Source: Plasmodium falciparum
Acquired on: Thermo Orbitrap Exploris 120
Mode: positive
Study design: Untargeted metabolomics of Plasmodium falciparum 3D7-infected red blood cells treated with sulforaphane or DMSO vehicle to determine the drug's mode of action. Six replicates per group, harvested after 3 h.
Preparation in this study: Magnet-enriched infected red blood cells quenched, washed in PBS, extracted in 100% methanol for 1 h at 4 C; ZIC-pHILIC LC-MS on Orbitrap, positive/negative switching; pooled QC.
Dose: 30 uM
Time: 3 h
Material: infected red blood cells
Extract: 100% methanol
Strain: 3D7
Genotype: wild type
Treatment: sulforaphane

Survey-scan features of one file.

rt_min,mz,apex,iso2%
0.23,227.168,3.2e5,-
0.28,90.091,1.3e6,-
0.28,74.096,6.8e5,-
0.28,100.112,5.1e5,-
0.29,75.613,1.0e6,-
0.29,679.481,3.8e5,-
0.34,162.149,1.4e6,-
0.40,75.613,9.3e5,-
0.43,144.982,2.0e6,-
0.43,162.149,1.8e6,-
0.45,75.613,1.0e6,-
0.52,100.112,4.9e5,-
0.57,81.045,2.1e6,-
0.57,227.168,3.8e5,-
0.57,679.473,3.3e5,-
0.60,340.273,5.8e5,-
0.60,100.112,5.2e5,-
0.60,340.242,2.4e5,-
0.62,679.481,2.7e5,-
0.62,145.133,2.6e5,-
0.65,144.982,1.8e6,-
0.68,74.096,6.5e5,-
0.69,171.113,1.3e6,-
0.69,75.613,1.0e6,-
0.71,679.550,3.8e5,-
0.75,219.174,4.4e5,-
0.80,679.481,3.0e5,-
0.81,171.113,1.3e6,-
0.81,679.473,3.8e5,-
0.81,227.168,3.7e5,-
0.83,162.149,1.4e6,-
0.84,144.982,1.7e6,-
0.91,74.096,5.5e5,-
0.92,144.982,1.8e6,-
0.97,171.113,1.3e6,-
1.00,227.168,3.0e5,-
1.01,679.542,2.4e5,-
1.04,90.091,1.5e6,-
1.04,162.149,1.0e6,-
1.04,75.613,1.0e6,-
